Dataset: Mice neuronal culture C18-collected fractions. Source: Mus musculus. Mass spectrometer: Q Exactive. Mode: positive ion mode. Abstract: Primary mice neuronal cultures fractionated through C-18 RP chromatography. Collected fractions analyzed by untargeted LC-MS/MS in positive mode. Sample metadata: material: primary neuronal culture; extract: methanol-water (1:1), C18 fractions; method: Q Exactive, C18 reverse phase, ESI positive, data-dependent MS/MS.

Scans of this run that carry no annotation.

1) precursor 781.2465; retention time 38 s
productMz:239.106; int:0.166
productMz:240.110; int:0.014
productMz:261.088; int:0.092
productMz:283.069; int:1.000
productMz:284.073; int:0.046
productMz:521.155; int:0.027
productMz:543.150; int:0.495
productMz:544.153; int:0.051
productMz:607.267; int:0.036
productMz:608.271; int:0.011

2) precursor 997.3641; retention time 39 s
productMz:239.106; int:0.112
productMz:240.109; int:0.011
productMz:261.088; int:0.221
productMz:262.091; int:0.015
productMz:283.069; int:1.000
productMz:284.073; int:0.041
productMz:499.186; int:0.029
productMz:521.168; int:0.318
productMz:522.171; int:0.034
productMz:543.150; int:0.042

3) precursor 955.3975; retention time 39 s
productMz:131.118; int:0.022
productMz:239.106; int:1.000
productMz:240.109; int:0.177
productMz:241.101; int:0.117
productMz:241.111; int:0.016
productMz:261.087; int:0.018
productMz:477.204; int:0.095
productMz:478.207; int:0.045
productMz:479.201; int:0.036

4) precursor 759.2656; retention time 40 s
productMz:239.106; int:0.048
productMz:261.088; int:0.157
productMz:262.091; int:0.011
productMz:283.069; int:1.000
productMz:284.073; int:0.047
productMz:521.168; int:0.168
productMz:522.170; int:0.020
productMz:543.149; int:0.029

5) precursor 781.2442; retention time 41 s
productMz:239.106; int:0.190
productMz:240.109; int:0.019
productMz:261.087; int:0.094
productMz:283.069; int:1.000
productMz:284.073; int:0.051
productMz:521.156; int:0.021
productMz:543.150; int:0.442
productMz:544.153; int:0.049
productMz:607.267; int:0.047
productMz:608.269; int:0.017

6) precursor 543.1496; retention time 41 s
productMz:131.118; int:0.015
productMz:239.106; int:0.274
productMz:240.109; int:0.037
productMz:241.101; int:0.016
productMz:246.119; int:0.012
productMz:261.088; int:0.064
productMz:263.146; int:0.020
productMz:283.069; int:1.000
productMz:284.073; int:0.058
productMz:543.150; int:0.152

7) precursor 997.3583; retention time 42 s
productMz:239.106; int:0.110
productMz:261.087; int:0.230
productMz:262.091; int:0.014
productMz:283.069; int:1.000
productMz:284.073; int:0.039
productMz:477.204; int:0.012
productMz:499.186; int:0.032
productMz:521.168; int:0.324
productMz:522.171; int:0.025
productMz:543.150; int:0.042

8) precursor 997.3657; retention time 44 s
productMz:239.106; int:0.120
productMz:261.088; int:0.226
productMz:262.092; int:0.015
productMz:283.070; int:1.000
productMz:284.073; int:0.039
productMz:477.205; int:0.012
productMz:499.186; int:0.036
productMz:521.168; int:0.342
productMz:522.171; int:0.036
productMz:543.150; int:0.043

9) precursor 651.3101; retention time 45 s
productMz:175.119; int:0.199
productMz:198.112; int:0.087
productMz:216.123; int:0.423
productMz:234.133; int:0.203
productMz:261.088; int:0.260
productMz:283.070; int:0.305
productMz:377.191; int:0.148
productMz:395.202; int:0.104
productMz:413.213; int:1.000
productMz:414.216; int:0.105

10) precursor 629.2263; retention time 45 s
productMz:157.133; int:0.013
productMz:239.106; int:0.048
productMz:261.088; int:1.000
productMz:262.091; int:0.077
productMz:263.083; int:0.015
productMz:283.070; int:0.843
productMz:284.073; int:0.054
productMz:499.186; int:0.043
productMz:521.168; int:0.118
productMz:522.171; int:0.020

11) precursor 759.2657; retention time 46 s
productMz:239.106; int:0.066
productMz:261.088; int:0.170
productMz:262.091; int:0.010
productMz:283.069; int:1.000
productMz:284.073; int:0.053
productMz:521.168; int:0.178
productMz:522.171; int:0.022
productMz:543.150; int:0.028

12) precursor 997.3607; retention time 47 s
productMz:239.106; int:0.145
productMz:240.109; int:0.013
productMz:261.088; int:0.242
productMz:262.091; int:0.015
productMz:283.069; int:1.000
productMz:284.073; int:0.040
productMz:499.186; int:0.039
productMz:521.168; int:0.319
productMz:522.171; int:0.030
productMz:543.150; int:0.040

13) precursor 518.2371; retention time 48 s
productMz:118.086; int:0.084
productMz:130.086; int:0.048
productMz:216.123; int:0.199
productMz:234.133; int:0.073
productMz:239.106; int:0.606
productMz:244.118; int:0.237
productMz:261.088; int:0.053
productMz:262.128; int:1.000
productMz:263.132; int:0.073
productMz:280.139; int:0.223

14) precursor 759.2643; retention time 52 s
productMz:239.106; int:0.109
productMz:261.088; int:0.173
productMz:283.069; int:1.000
productMz:284.073; int:0.051
productMz:501.161; int:0.013
productMz:521.168; int:0.177
productMz:522.172; int:0.026
productMz:543.149; int:0.028

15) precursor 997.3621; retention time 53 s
productMz:239.106; int:0.186
productMz:240.110; int:0.021
productMz:261.088; int:0.226
productMz:283.070; int:1.000
productMz:284.073; int:0.032
productMz:477.205; int:0.022
productMz:499.186; int:0.036
productMz:521.168; int:0.343
productMz:522.171; int:0.028
productMz:543.150; int:0.036

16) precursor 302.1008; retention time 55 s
productMz:157.133; int:0.026
productMz:261.076; int:0.142
productMz:261.088; int:1.000
productMz:262.076; int:0.013
productMz:262.091; int:0.040
productMz:279.086; int:0.105
productMz:302.101; int:0.044

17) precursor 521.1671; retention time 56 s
productMz:239.106; int:0.183
productMz:240.110; int:0.013
productMz:246.097; int:0.014
productMz:261.088; int:0.105
productMz:262.128; int:0.012
productMz:264.107; int:0.024
productMz:281.074; int:0.010
productMz:283.070; int:1.000
productMz:284.073; int:0.052
productMz:501.162; int:0.031

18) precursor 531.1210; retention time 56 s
productMz:157.133; int:0.108
productMz:239.106; int:0.159
productMz:262.007; int:0.086
productMz:276.144; int:0.098
productMz:292.017; int:0.059
productMz:293.025; int:1.000
productMz:294.028; int:0.069
productMz:310.028; int:0.079
productMz:448.143; int:0.071
productMz:531.123; int:0.477

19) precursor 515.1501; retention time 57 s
productMz:239.106; int:0.065
productMz:240.109; int:0.016
productMz:261.087; int:0.033
productMz:277.051; int:0.410
productMz:277.065; int:0.062
productMz:278.055; int:0.023
productMz:295.063; int:0.322
productMz:296.066; int:0.014
productMz:318.079; int:0.126
productMz:515.151; int:1.000

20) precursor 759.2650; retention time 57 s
productMz:239.106; int:0.107
productMz:261.088; int:0.172
productMz:262.091; int:0.010
productMz:283.070; int:1.000
productMz:284.073; int:0.046
productMz:501.162; int:0.017
productMz:521.168; int:0.203
productMz:522.169; int:0.027
productMz:543.150; int:0.029

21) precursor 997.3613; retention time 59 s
productMz:239.106; int:0.141
productMz:261.088; int:0.270
productMz:262.091; int:0.021
productMz:283.070; int:1.000
productMz:284.073; int:0.040
productMz:499.187; int:0.039
productMz:501.164; int:0.017
productMz:521.168; int:0.324
productMz:522.171; int:0.029
productMz:543.149; int:0.037

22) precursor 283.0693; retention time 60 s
productMz:120.066; int:0.021
productMz:131.118; int:0.053
productMz:144.065; int:0.042
productMz:186.076; int:0.035
productMz:239.106; int:1.000
productMz:246.097; int:0.063
productMz:264.107; int:0.056
productMz:265.111; int:0.022
productMz:281.074; int:0.102
productMz:283.069; int:0.820

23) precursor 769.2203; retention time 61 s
productMz:157.133; int:0.064
productMz:239.106; int:0.303
productMz:261.088; int:0.093
productMz:283.069; int:0.061
productMz:293.025; int:1.000
productMz:294.027; int:0.052
productMz:448.142; int:0.067
productMz:530.114; int:0.128
productMz:531.123; int:0.932
productMz:532.126; int:0.122

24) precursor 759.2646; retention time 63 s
productMz:239.106; int:0.147
productMz:261.088; int:0.168
productMz:283.070; int:1.000
productMz:284.073; int:0.048
productMz:391.045; int:0.013
productMz:499.184; int:0.011
productMz:501.162; int:0.029
productMz:521.168; int:0.184
productMz:522.168; int:0.023
productMz:543.151; int:0.016

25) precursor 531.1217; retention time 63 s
productMz:157.133; int:0.091
productMz:239.106; int:0.123
productMz:262.007; int:0.073
productMz:276.144; int:0.064
productMz:292.017; int:0.062
productMz:293.025; int:1.000
productMz:294.028; int:0.069
productMz:310.027; int:0.066
productMz:448.143; int:0.054
productMz:531.123; int:0.429

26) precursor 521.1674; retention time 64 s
productMz:221.095; int:0.012
productMz:239.106; int:0.256
productMz:240.109; int:0.019
productMz:246.096; int:0.014
productMz:261.087; int:0.114
productMz:264.108; int:0.034
productMz:281.074; int:0.018
productMz:283.069; int:1.000
productMz:284.073; int:0.047
productMz:501.162; int:0.057

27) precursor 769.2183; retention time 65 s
productMz:157.133; int:0.049
productMz:239.106; int:0.231
productMz:261.088; int:0.091
productMz:293.025; int:1.000
productMz:294.027; int:0.058
productMz:334.052; int:0.048
productMz:448.144; int:0.046
productMz:530.115; int:0.140
productMz:531.123; int:0.931
productMz:532.126; int:0.114

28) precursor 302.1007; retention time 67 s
productMz:157.133; int:0.026
productMz:261.075; int:0.220
productMz:261.088; int:1.000
productMz:262.077; int:0.022
productMz:262.091; int:0.041
productMz:279.086; int:0.152
productMz:280.087; int:0.014
productMz:302.101; int:0.068

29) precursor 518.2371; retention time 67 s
productMz:118.086; int:0.098
productMz:216.123; int:0.206
productMz:234.133; int:0.076
productMz:239.106; int:0.763
productMz:240.110; int:0.046
productMz:244.118; int:0.243
productMz:261.087; int:0.102
productMz:262.128; int:1.000
productMz:263.132; int:0.058
productMz:280.138; int:0.202

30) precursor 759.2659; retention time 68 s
productMz:239.106; int:0.174
productMz:240.109; int:0.014
productMz:261.088; int:0.182
productMz:262.091; int:0.015
productMz:283.069; int:1.000
productMz:284.073; int:0.045
productMz:501.164; int:0.028
productMz:521.168; int:0.176
productMz:522.170; int:0.022
productMz:543.151; int:0.018

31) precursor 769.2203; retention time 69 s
productMz:157.133; int:0.052
productMz:239.106; int:0.220
productMz:261.087; int:0.065
productMz:293.025; int:1.000
productMz:294.028; int:0.064
productMz:334.052; int:0.058
productMz:448.142; int:0.045
productMz:530.115; int:0.114
productMz:531.123; int:0.926
productMz:532.126; int:0.102

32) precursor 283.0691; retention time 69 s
productMz:102.055; int:0.024
productMz:120.065; int:0.029
productMz:131.118; int:0.038
productMz:144.065; int:0.045
productMz:239.106; int:1.000
productMz:246.097; int:0.078
productMz:263.064; int:0.030
productMz:264.108; int:0.052
productMz:281.074; int:0.150
productMz:283.069; int:0.548

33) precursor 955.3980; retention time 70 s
productMz:131.118; int:0.017
productMz:239.106; int:1.000
productMz:240.109; int:0.183
productMz:241.101; int:0.107
productMz:241.111; int:0.022
productMz:261.087; int:0.013
productMz:477.204; int:0.092
productMz:478.208; int:0.059
productMz:479.201; int:0.042

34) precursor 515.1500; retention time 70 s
productMz:131.118; int:0.013
productMz:239.106; int:0.047
productMz:261.087; int:0.020
productMz:277.050; int:0.367
productMz:277.064; int:0.071
productMz:278.055; int:0.023
productMz:295.063; int:0.303
productMz:296.067; int:0.022
productMz:318.079; int:0.112
productMz:515.151; int:1.000

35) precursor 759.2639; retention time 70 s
productMz:239.106; int:0.191
productMz:240.109; int:0.015
productMz:261.088; int:0.173
productMz:262.091; int:0.016
productMz:283.070; int:1.000
productMz:284.073; int:0.048
productMz:501.162; int:0.036
productMz:521.168; int:0.187
productMz:522.166; int:0.021
productMz:543.150; int:0.024

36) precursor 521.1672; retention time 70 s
productMz:239.106; int:0.406
productMz:240.109; int:0.028
productMz:246.097; int:0.026
productMz:261.088; int:0.113
productMz:264.107; int:0.043
productMz:281.074; int:0.029
productMz:283.069; int:1.000
productMz:284.073; int:0.052
productMz:501.162; int:0.099
productMz:521.160; int:0.042

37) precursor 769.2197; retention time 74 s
productMz:157.133; int:0.044
productMz:239.106; int:0.192
productMz:261.087; int:0.047
productMz:292.017; int:0.034
productMz:293.025; int:1.000
productMz:294.027; int:0.069
productMz:448.142; int:0.039
productMz:530.114; int:0.082
productMz:531.123; int:0.996
productMz:532.126; int:0.121

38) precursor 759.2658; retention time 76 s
productMz:239.106; int:0.174
productMz:261.088; int:0.202
productMz:262.091; int:0.013
productMz:283.070; int:1.000
productMz:284.072; int:0.048
productMz:501.162; int:0.034
productMz:521.167; int:0.177
productMz:522.166; int:0.018
productMz:543.150; int:0.019

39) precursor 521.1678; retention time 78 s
productMz:221.095; int:0.021
productMz:239.106; int:0.353
productMz:240.109; int:0.019
productMz:246.097; int:0.024
productMz:261.087; int:0.122
productMz:264.108; int:0.028
productMz:281.075; int:0.029
productMz:283.070; int:1.000
productMz:284.073; int:0.058
productMz:501.162; int:0.080

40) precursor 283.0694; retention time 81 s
productMz:120.065; int:0.036
productMz:131.118; int:0.050
productMz:144.066; int:0.049
productMz:186.076; int:0.039
productMz:239.106; int:1.000
productMz:246.097; int:0.066
productMz:263.064; int:0.040
productMz:264.108; int:0.063
productMz:281.074; int:0.179
productMz:283.070; int:0.772

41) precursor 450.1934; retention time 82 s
productMz:204.098; int:0.055
productMz:213.090; int:0.059
productMz:221.125; int:0.254
productMz:239.106; int:0.298
productMz:246.119; int:0.285
productMz:261.087; int:0.164
productMz:263.146; int:0.462
productMz:408.171; int:0.136
productMz:433.166; int:0.197
productMz:450.194; int:1.000

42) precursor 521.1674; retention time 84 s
productMz:221.095; int:0.017
productMz:239.106; int:0.240
productMz:261.088; int:0.103
productMz:264.107; int:0.031
productMz:281.075; int:0.022
productMz:283.070; int:1.000
productMz:284.073; int:0.042
productMz:501.162; int:0.060

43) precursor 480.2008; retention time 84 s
productMz:131.118; int:0.091
productMz:239.106; int:1.000
productMz:240.110; int:0.285
productMz:241.101; int:0.738
productMz:241.111; int:0.112
productMz:242.105; int:0.102
productMz:262.007; int:0.020
productMz:263.146; int:0.023
productMz:293.025; int:0.023
productMz:310.027; int:0.026

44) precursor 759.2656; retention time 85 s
productMz:239.106; int:0.109
productMz:261.088; int:0.156
productMz:283.070; int:1.000
productMz:284.073; int:0.049
productMz:391.046; int:0.012
productMz:477.205; int:0.014
productMz:501.163; int:0.021
productMz:521.168; int:0.178
productMz:522.165; int:0.015
productMz:543.151; int:0.015

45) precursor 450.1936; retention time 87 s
productMz:203.113; int:0.057
productMz:204.098; int:0.127
productMz:221.124; int:0.227
productMz:239.106; int:0.216
productMz:246.120; int:0.354
productMz:261.087; int:0.138
productMz:263.146; int:0.465
productMz:408.172; int:0.072
productMz:433.168; int:0.198
productMz:450.194; int:1.000

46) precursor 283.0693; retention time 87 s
productMz:120.065; int:0.035
productMz:131.118; int:0.038
productMz:144.065; int:0.048
productMz:186.076; int:0.039
productMz:239.106; int:1.000
productMz:246.097; int:0.074
productMz:263.064; int:0.038
productMz:264.108; int:0.062
productMz:281.074; int:0.193
productMz:283.070; int:0.917

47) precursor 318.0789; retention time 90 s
productMz:176.092; int:0.044
productMz:190.097; int:0.151
productMz:229.061; int:0.036
productMz:238.118; int:0.086
productMz:255.133; int:0.087
productMz:277.053; int:1.000
productMz:278.056; int:0.037
productMz:295.063; int:0.812
productMz:301.139; int:0.041
productMz:318.079; int:0.358

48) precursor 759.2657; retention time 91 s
productMz:239.106; int:0.110
productMz:261.088; int:0.145
productMz:283.070; int:1.000
productMz:284.073; int:0.040
productMz:391.046; int:0.018
productMz:501.161; int:0.015
productMz:521.167; int:0.188
productMz:522.168; int:0.023
productMz:543.148; int:0.012

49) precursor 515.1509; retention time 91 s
productMz:131.045; int:0.018
productMz:239.106; int:0.054
productMz:261.088; int:0.027
productMz:277.051; int:0.381
productMz:277.065; int:0.066
productMz:295.063; int:0.341
productMz:296.066; int:0.022
productMz:318.079; int:0.130
productMz:356.407; int:0.015
productMz:515.151; int:1.000

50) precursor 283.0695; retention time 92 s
productMz:123.080; int:0.026
productMz:131.118; int:0.032
productMz:144.065; int:0.035
productMz:239.106; int:0.775
productMz:246.097; int:0.071
productMz:263.063; int:0.041
productMz:263.146; int:0.028
productMz:264.107; int:0.043
productMz:281.074; int:0.188
productMz:283.069; int:1.000

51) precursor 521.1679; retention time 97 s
productMz:221.096; int:0.013
productMz:239.106; int:0.151
productMz:246.097; int:0.012
productMz:261.088; int:0.119
productMz:264.107; int:0.011
productMz:281.074; int:0.020
productMz:283.070; int:1.000
productMz:284.073; int:0.052
productMz:391.043; int:0.012
productMz:501.163; int:0.051

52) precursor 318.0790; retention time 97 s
productMz:176.091; int:0.055
productMz:190.097; int:0.111
productMz:238.118; int:0.085
productMz:255.133; int:0.063
productMz:277.053; int:1.000
productMz:278.056; int:0.062
productMz:295.063; int:0.803
productMz:296.066; int:0.038
productMz:301.139; int:0.059
productMz:318.079; int:0.436

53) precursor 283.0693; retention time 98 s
productMz:131.118; int:0.033
productMz:144.065; int:0.029
productMz:186.076; int:0.038
productMz:239.106; int:0.583
productMz:246.097; int:0.053
productMz:263.063; int:0.037
productMz:263.146; int:0.028
productMz:264.107; int:0.051
productMz:281.074; int:0.178
productMz:283.069; int:1.000

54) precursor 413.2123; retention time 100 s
productMz:175.119; int:0.305
productMz:198.112; int:0.251
productMz:216.123; int:1.000
productMz:217.126; int:0.055
productMz:232.118; int:0.041
productMz:234.133; int:0.391
productMz:239.106; int:0.377
productMz:377.191; int:0.152
productMz:395.202; int:0.099
productMz:413.212; int:0.830

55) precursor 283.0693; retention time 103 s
productMz:123.080; int:0.027
productMz:137.096; int:0.023
productMz:144.065; int:0.026
productMz:239.106; int:0.428
productMz:246.096; int:0.048
productMz:263.063; int:0.024
productMz:263.146; int:0.026
productMz:264.108; int:0.027
productMz:281.074; int:0.151
productMz:283.069; int:1.000

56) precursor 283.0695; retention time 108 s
productMz:123.080; int:0.026
productMz:131.118; int:0.020
productMz:239.106; int:0.438
productMz:246.097; int:0.032
productMz:247.092; int:0.021
productMz:263.064; int:0.022
productMz:263.145; int:0.032
productMz:264.108; int:0.028
productMz:281.074; int:0.162
productMz:283.070; int:1.000
